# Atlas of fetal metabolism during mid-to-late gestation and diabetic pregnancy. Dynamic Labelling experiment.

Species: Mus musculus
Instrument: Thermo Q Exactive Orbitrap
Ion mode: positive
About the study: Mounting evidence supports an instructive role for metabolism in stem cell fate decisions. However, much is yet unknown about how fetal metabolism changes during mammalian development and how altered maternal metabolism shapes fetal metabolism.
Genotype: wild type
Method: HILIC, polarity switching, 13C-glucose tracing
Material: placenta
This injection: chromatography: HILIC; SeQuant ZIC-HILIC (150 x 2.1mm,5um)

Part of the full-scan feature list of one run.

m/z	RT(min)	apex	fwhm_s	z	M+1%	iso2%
400.8864	0.95	3.1e3	53	-	-	-
165.1386	0.95	2.3e3	23	-	-	-
88.0761	1.01	9.0e4	53	-	-	-
90.0917	1.01	6.3e4	13	-	-	-
144.9819	1.01	6.1e4	17	-	-	-
388.2104	1.01	3.7e3	23	-	-	-
146.1173	1.01	3.6e3	36	-	-	-
224.0914	1.01	3.5e3	30	-	-	-
139.0864	1.01	3.3e3	50	-	-	-
168.0651	1.01	3.0e3	30	-	-	-
140.0816	1.01	2.8e3	30	-	-	-
238.1543	1.06	3.3e3	53	-	-	-
188.0917	1.06	2.9e3	23	-	-	-
149.1322	1.06	2.6e3	16	-	-	-
143.1541	1.12	1.4e4	36	-	-	-
188.1282	1.12	3.9e3	49	-	-	-
266.9140	1.12	3.9e3	36	-	-	-
250.9994	1.12	3.2e3	26	-	-	-
112.0176	1.12	3.1e3	30	-	-	-
143.0701	1.12	2.6e3	23	-	-	-
327.0773	1.18	4.4e3	60	-	-	-
215.1638	1.18	3.8e3	83	-	-	-
505.2195	1.18	3.6e3	53	-	-	-
278.0835	1.18	3.6e3	33	-	-	-
113.0962	1.18	3.5e3	43	-	-	-
255.2310	1.18	3.2e3	33	-	-	-
295.1646	1.18	3.1e3	23	-	-	-
296.0508	1.23	4.5e3	36	-	-	-
257.1641	1.23	3.4e3	60	-	-	-
541.9830	1.23	3.0e3	20	-	-	-
150.0912	1.23	2.3e3	23	-	-	-
112.1251	1.28	6.7e3	26	-	-	-
129.0910	1.28	2.5e3	20	-	-	-
88.0219	1.28	2.4e3	20	-	-	-
486.2796	1.34	4.9e3	56	-	-	-
215.1021	1.34	4.1e3	17	-	-	-
242.2221	1.34	3.5e3	43	-	-	-
115.9642	1.34	3.3e3	49	-	-	-
237.1843	1.34	3.1e3	33	-	-	-
275.2573	1.34	3.1e3	27	-	-	-
95.0859	1.40	1.1e5	17	-	-	-
95.0607	1.40	8.4e4	33	-	-	-
405.1987	1.40	2.4e4	93	-	-	-
112.0760	1.40	1.1e4	27	-	-	-
79.0242	1.40	6.8e3	20	-	-	-
229.1989	1.40	4.2e3	20	-	-	-
203.1833	1.40	3.6e3	23	-	-	-
96.0448	1.40	3.4e3	33	-	-	-
438.3779	1.40	3.3e3	30	-	-	-
123.0665	1.40	3.2e3	46	-	-	-
294.1329	1.40	3.1e3	30	-	-	-
245.1489	1.45	3.4e3	53	-	-	-
504.8610	1.45	3.1e3	20	-	-	-
143.0394	1.51	3.7e3	13	-	-	-
112.1089	1.56	4.3e4	86	-	-	-
423.1819	1.61	4.0e4	66	-	-	-
72.0432	1.72	1.1e5	18	-	-	-
86.9511	1.77	1.1e5	21	-	-	-
169.0857	1.91	1.1e5	10	-	-	-
383.2167	1.96	1.0e5	151	-	-	-
210.1487	1.96	7.0e4	10	-	-	-
193.1221	1.96	4.9e4	16	-	-	-
183.1014	1.96	3.5e4	16	-	-	-
122.0965	2.02	1.2e5	10	-	-	-
365.2062	2.02	8.3e4	151	-	-	-
313.1750	2.02	6.5e4	148	-	-	-
400.2433	2.02	5.6e4	151	-	-	-
141.0908	2.02	5.6e4	16	-	-	-
353.2061	2.02	4.3e4	161	-	-	-
746.6033	2.02	3.0e4	13	-	-	-
202.1435	2.07	9.5e4	16	-	-	-
185.1171	2.07	5.2e4	9	-	-	-
239.1481	2.12	1.0e5	9	-	-	-
86.0969	2.12	9.8e4	16	-	-	-
216.1227	2.12	7.6e4	9	-	-	-
166.0861	2.12	7.4e4	16	-	-	-
237.1230	2.12	7.3e4	16	-	-	-
154.0861	2.12	6.5e4	19	-	-	-
167.1065	2.12	6.1e4	19	-	-	-
156.1018	2.12	6.0e4	13	-	-	-
218.1382	2.12	4.7e4	9	-	-	-
228.1229	2.12	4.4e4	13	-	-	-
126.0914	2.12	4.4e4	42	-	-	-
91.0547	2.12	4.3e4	125	-	-	-
188.1280	2.12	4.0e4	23	-	-	-
136.0756	2.12	3.9e4	19	-	-	-
226.1434	2.12	3.6e4	13	-	-	-
202.1072	2.12	3.5e4	13	-	-	-
152.0705	2.12	3.4e4	26	-	-	-
174.1488	2.12	3.2e4	13	-	-	-
198.1125	2.12	2.9e4	9	-	-	-
138.0912	2.12	2.6e4	13	-	-	-
314.1794	2.12	2.6e4	9	-	-	-
112.0760	2.12	2.4e4	115	-	-	-
199.0963	2.12	2.2e4	9	-	-	-
171.1016	2.12	1.9e4	9	-	-	-
85.0652	2.12	1.4e4	23	-	-	-
172.1159	2.18	9.1e4	45	-	-	-
186.1234	2.18	5.7e4	167	-	-	-
150.0582	2.18	3.8e4	45	-	-	-
251.1022	2.18	3.6e4	32	-	-	-
146.0600	2.18	2.7e4	19	-	-	-
151.0964	2.18	1.7e4	29	-	-	-
154.0442	2.18	1.7e4	109	-	-	-
147.0803	2.18	1.7e4	48	-	-	-
193.0945	2.23	9.8e4	103	-	-	-
88.0761	2.23	9.5e4	99	-	-	-
221.1695	2.23	6.1e4	19	2	28	-
445.1639	2.23	5.2e4	73	1	14	-
190.1072	2.23	4.8e4	42	-	-	-
198.0758	2.23	4.4e4	42	-	-	-
209.0684	2.23	2.0e4	80	-	-	-
144.9928	2.23	1.0e4	93	-	-	-
83.0496	2.23	7.4e3	29	-	-	-
133.0318	2.23	7.2e3	32	-	-	-
198.0524	2.28	4.2e4	13	-	-	-
212.0329	2.28	2.0e4	58	-	-	-
178.1224	2.28	1.9e4	155	-	-	-
124.1121	2.28	1.8e4	42	-	-	-
180.0653	2.28	1.5e4	39	-	-	-
302.3048	2.28	1.2e4	13	-	-	-
152.1069	2.28	9.0e3	51	-	-	-
183.1127	2.28	8.1e3	26	-	-	-
253.1085	2.28	7.3e3	19	-	-	-
174.0218	2.34	7.4e4	26	-	-	-
112.0508	2.34	4.6e4	23	-	-	-
128.9534	2.34	2.5e4	29	-	-	-
143.0814	2.34	2.3e4	19	-	-	-
243.0871	2.34	1.5e4	16	-	-	-
203.0481	2.34	1.3e4	39	-	-	-
171.1204	2.34	1.1e4	39	-	-	-
166.9747	2.34	1.1e4	42	-	-	-
131.1179	2.34	9.8e3	29	-	-	-
251.0477	2.34	9.7e3	29	-	-	-
175.0898	2.34	7.3e3	122	-	-	-
100.0397	2.34	7.1e3	26	-	-	-
172.1097	2.34	6.9e3	32	-	-	-
129.1386	2.34	6.4e3	23	-	-	-
208.1541	2.39	6.3e4	29	-	-	-
105.0338	2.39	3.1e4	35	-	-	-
371.0227	2.39	1.1e4	132	-	-	-
124.0505	2.39	7.4e3	23	-	-	-
163.0751	2.39	5.6e3	16	-	-	-
136.0617	2.45	9.4e4	26	-	-	-
509.1839	2.45	2.3e4	22	-	-	-
134.0811	2.45	2.2e4	19	-	-	-
256.0745	2.45	1.3e4	23	-	-	-
304.8987	2.45	1.0e4	106	-	-	-
190.0496	2.50	4.6e4	35	1	12	-
124.0870	2.50	4.5e4	22	-	-	-
247.1072	2.50	2.0e4	38	-	-	-
402.0693	2.50	1.3e4	19	-	-	-
263.0692	2.50	6.3e3	35	-	-	-
188.0704	2.55	7.1e3	25	-	-	-
125.0708	2.61	5.3e4	22	-	-	-
98.0604	2.61	1.2e4	96	-	-	-
206.0670	2.61	8.3e3	41	-	-	-
155.0813	2.61	7.3e3	67	-	-	-
127.0501	2.66	8.0e4	22	-	-	-
103.9559	2.66	2.4e4	13	-	-	-
121.9663	2.66	2.3e4	22	-	-	-
405.1986	2.66	2.1e4	118	-	-	-
123.9643	2.66	1.5e4	22	-	-	-
204.1420	2.66	8.8e3	29	-	-	-
265.0787	2.66	8.7e3	13	-	-	-
118.0886	2.66	6.1e3	38	-	-	-
119.0687	2.66	6.0e3	22	-	-	-
102.0375	2.66	4.4e3	19	-	-	-
154.0496	2.71	1.2e5	19	1	9	-
112.1081	2.71	5.0e4	32	-	-	-
119.0605	2.71	2.2e4	16	-	-	-
176.0374	2.71	1.3e4	45	-	-	-
80.0499	2.71	1.3e4	19	-	-	-
96.0448	2.71	1.2e4	16	-	-	-
201.1020	2.71	8.1e3	29	-	-	-
112.1249	2.71	7.1e3	90	-	-	-
126.1025	2.71	6.8e3	58	-	-	-
161.0918	2.77	2.2e4	29	-	-	-
154.0973	2.77	1.8e4	22	-	-	-
391.9596	2.77	1.2e4	119	-	-	-
177.0657	2.77	1.0e4	16	-	-	-
277.1175	2.77	8.7e3	32	-	-	-
167.0925	2.77	7.3e3	16	-	-	-
199.1074	2.77	6.3e3	22	-	-	-
220.1325	2.82	2.5e4	74	-	-	-
170.0922	2.82	2.3e4	26	-	-	-
261.1205	2.82	1.7e4	99	-	-	-
281.1489	2.82	1.1e4	51	-	-	-
145.0687	2.82	8.6e3	42	-	-	-
344.2210	2.82	8.5e3	38	-	-	-
97.0400	2.82	6.7e3	16	-	-	-
258.1695	2.87	9.9e4	48	1	13	-
205.0639	2.87	5.4e4	38	-	-	-
148.0424	2.87	4.3e4	32	-	-	-
267.1333	2.87	3.1e4	32	-	-	-
250.0928	2.87	1.7e4	19	-	-	-
304.2991	2.87	1.5e4	26	-	-	-
130.0651	2.87	1.1e4	38	-	-	-
252.1085	2.87	1.0e4	22	-	-	-
229.1177	2.87	8.0e3	55	-	-	-
